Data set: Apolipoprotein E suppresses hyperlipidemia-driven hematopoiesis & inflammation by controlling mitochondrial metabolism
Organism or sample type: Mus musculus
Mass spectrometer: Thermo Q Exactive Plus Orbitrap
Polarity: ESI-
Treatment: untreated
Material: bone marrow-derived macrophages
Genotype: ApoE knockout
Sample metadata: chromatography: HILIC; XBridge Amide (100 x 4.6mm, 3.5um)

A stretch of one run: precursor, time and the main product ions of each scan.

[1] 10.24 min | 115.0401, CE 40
data <- data.frame(mz = c(71.0504, 115.0400),
  rel = c(100, 56))

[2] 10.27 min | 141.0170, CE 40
data <- data.frame(mz = c(59.0137),
  rel = c(100))

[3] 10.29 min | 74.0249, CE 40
data <- data.frame(mz = c(74.0249),
  rel = c(100))

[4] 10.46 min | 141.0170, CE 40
data <- data.frame(mz = c(59.0138),
  rel = c(100))

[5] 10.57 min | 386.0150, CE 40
data <- data.frame(mz = c(139.0015, 140.0050, 141.0173, 59.0137, 222.0077, 221.0046, 91.8648, 265.2094, 132.8961, 195.1120),
  rel = c(100, 66, 48, 45, 30, 24, 4, 4, 4, 4))

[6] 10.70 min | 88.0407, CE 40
data <- data.frame(mz = c(88.0407, 59.0136),
  rel = c(100, 1))

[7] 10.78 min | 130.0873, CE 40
data <- data.frame(mz = c(130.0876, 55.2983),
  rel = c(100, 2))

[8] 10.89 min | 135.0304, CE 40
data <- data.frame(mz = c(107.0503, 65.9984, 91.0556, 108.0093, 106.0424),
  rel = c(100, 82, 50, 49, 38))

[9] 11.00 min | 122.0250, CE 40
data <- data.frame(mz = c(122.0246, 94.9805, 89.2743, 84.8261, 68.2338, 67.3189, 57.8417),
  rel = c(100, 52, 35, 33, 30, 29, 28))

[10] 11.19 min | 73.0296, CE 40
data <- data.frame(mz = c(50.8784),
  rel = c(100))

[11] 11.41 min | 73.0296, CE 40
data <- data.frame(mz = c(68.7800),
  rel = c(100))

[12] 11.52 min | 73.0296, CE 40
data <- data.frame(mz = c(73.0296, 63.9192),
  rel = c(100, 3))

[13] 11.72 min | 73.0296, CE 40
data <- data.frame(mz = c(73.0296, 65.7004),
  rel = c(100, 3))

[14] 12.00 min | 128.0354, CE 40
data <- data.frame(mz = c(128.0355, 82.0301),
  rel = c(100, 2))

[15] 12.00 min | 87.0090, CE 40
data <- data.frame(mz = c(87.0090, 63.3485),
  rel = c(100, 18))

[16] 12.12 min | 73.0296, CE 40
data <- data.frame(mz = c(73.0297, 63.8436),
  rel = c(100, 3))

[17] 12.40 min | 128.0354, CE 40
data <- data.frame(mz = c(128.0356, 82.0301),
  rel = c(100, 2))

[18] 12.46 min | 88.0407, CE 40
data <- data.frame(mz = c(88.0407, 78.2535),
  rel = c(100, 2))

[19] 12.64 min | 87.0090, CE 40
data <- data.frame(mz = c(87.0092, 73.2834, 67.5645, 57.7974, 79.4288, 80.4654),
  rel = c(100, 18, 16, 16, 15, 14))

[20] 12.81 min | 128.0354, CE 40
data <- data.frame(mz = c(128.0356, 82.0303),
  rel = c(100, 2))

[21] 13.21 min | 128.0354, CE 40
data <- data.frame(mz = c(128.0356, 82.0301),
  rel = c(100, 3))

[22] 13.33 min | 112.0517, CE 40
data <- data.frame(mz = c(112.0518, 68.9959),
  rel = c(100, 3))

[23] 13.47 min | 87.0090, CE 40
data <- data.frame(mz = c(87.0091, 72.9965, 53.8971),
  rel = c(100, 22, 21))

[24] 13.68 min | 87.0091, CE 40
data <- data.frame(mz = c(87.0093, 81.5687, 84.1852, 57.7833),
  rel = c(100, 23, 21, 17))

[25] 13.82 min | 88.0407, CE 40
data <- data.frame(mz = c(88.0407, 59.0138),
  rel = c(100, 2))

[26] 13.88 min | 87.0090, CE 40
data <- data.frame(mz = c(87.0090, 51.5320, 54.6027, 59.3885, 59.2317),
  rel = c(100, 19, 19, 17, 17))

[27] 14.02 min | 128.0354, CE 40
data <- data.frame(mz = c(128.0356, 82.0303),
  rel = c(100, 2))

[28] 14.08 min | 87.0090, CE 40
data <- data.frame(mz = c(87.0092, 76.7296),
  rel = c(100, 21))

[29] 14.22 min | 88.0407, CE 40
data <- data.frame(mz = c(88.0407, 60.8979),
  rel = c(100, 1))

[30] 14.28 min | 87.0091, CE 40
data <- data.frame(mz = c(87.0091, 69.3840),
  rel = c(100, 20))

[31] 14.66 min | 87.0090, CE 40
data <- data.frame(mz = c(87.0091, 78.1161, 73.7606, 57.2352, 69.6385),
  rel = c(100, 21, 21, 20, 19))

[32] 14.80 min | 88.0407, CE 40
data <- data.frame(mz = c(88.0407, 88.0056, 87.7382),
  rel = c(100, 1, 1))

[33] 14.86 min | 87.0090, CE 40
data <- data.frame(mz = c(87.0091, 52.6895, 60.2884),
  rel = c(100, 26, 25))

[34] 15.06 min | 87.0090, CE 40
data <- data.frame(mz = c(87.0090, 85.3055, 54.0399, 64.6007),
  rel = c(100, 26, 22, 20))

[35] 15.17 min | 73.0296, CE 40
data <- data.frame(mz = c(73.0298, 56.1760),
  rel = c(100, 3))

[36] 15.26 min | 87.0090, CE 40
data <- data.frame(mz = c(87.0093, 56.2572, 61.7795, 66.7293, 60.0432),
  rel = c(100, 18, 18, 17, 15))

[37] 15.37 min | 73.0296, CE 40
data <- data.frame(mz = c(73.0297, 72.9933),
  rel = c(100, 5))

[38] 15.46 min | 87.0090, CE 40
data <- data.frame(mz = c(87.0091, 71.0669, 51.9404),
  rel = c(100, 26, 20))

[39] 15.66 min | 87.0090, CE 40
data <- data.frame(mz = c(87.0091, 66.9714, 73.2229),
  rel = c(100, 30, 27))

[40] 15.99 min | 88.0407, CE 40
data <- data.frame(mz = c(88.0407, 58.9572),
  rel = c(100, 1))

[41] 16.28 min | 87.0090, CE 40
data <- data.frame(mz = c(87.0089, 74.2216),
  rel = c(100, 16))

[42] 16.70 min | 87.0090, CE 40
data <- data.frame(mz = c(87.0090, 58.4261),
  rel = c(100, 18))

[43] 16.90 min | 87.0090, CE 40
data <- data.frame(mz = c(87.0092, 67.7570, 60.0496, 62.4632, 78.6341, 76.9719, 63.8427),
  rel = c(100, 17, 17, 17, 17, 16, 16))

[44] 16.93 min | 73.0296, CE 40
data <- data.frame(mz = c(55.9793),
  rel = c(100))

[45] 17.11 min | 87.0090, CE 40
data <- data.frame(mz = c(87.0090, 53.5315),
  rel = c(100, 33))

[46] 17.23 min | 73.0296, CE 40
data <- data.frame(mz = c(73.0297, 72.9934),
  rel = c(100, 8))

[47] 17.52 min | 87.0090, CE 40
data <- data.frame(mz = c(87.0092, 56.6623),
  rel = c(100, 19))

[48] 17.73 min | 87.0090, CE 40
data <- data.frame(mz = c(87.0090, 83.7148, 66.4372, 80.1618),
  rel = c(100, 24, 23, 23))

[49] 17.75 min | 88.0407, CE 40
data <- data.frame(mz = c(88.0407, 70.6102),
  rel = c(100, 1))

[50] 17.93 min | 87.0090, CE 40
data <- data.frame(mz = c(87.0091, 79.4315, 53.8848, 67.9604, 52.2342),
  rel = c(100, 22, 21, 20, 19))

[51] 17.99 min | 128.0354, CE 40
data <- data.frame(mz = c(128.0355, 51.8942),
  rel = c(100, 1))

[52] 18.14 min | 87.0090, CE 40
data <- data.frame(mz = c(87.0091, 51.0506),
  rel = c(100, 16))

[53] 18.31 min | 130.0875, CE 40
data <- data.frame(mz = c(130.0876, 88.0409),
  rel = c(100, 2))

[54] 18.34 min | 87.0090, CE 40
data <- data.frame(mz = c(87.0092, 58.5329, 51.3711, 59.4545, 59.4441),
  rel = c(100, 23, 19, 17, 17))

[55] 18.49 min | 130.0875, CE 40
data <- data.frame(mz = c(130.0876, 88.0410),
  rel = c(100, 3))

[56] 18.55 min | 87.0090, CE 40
data <- data.frame(mz = c(87.0090, 54.6614, 66.4429, 76.6602, 58.4637, 64.3562),
  rel = c(100, 15, 14, 14, 14, 13))

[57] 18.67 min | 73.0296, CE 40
data <- data.frame(mz = c(73.0297, 64.8436),
  rel = c(100, 3))

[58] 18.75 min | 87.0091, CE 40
data <- data.frame(mz = c(87.0091, 50.8248),
  rel = c(100, 13))

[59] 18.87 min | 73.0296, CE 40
data <- data.frame(mz = c(73.0297, 72.9933),
  rel = c(100, 5))
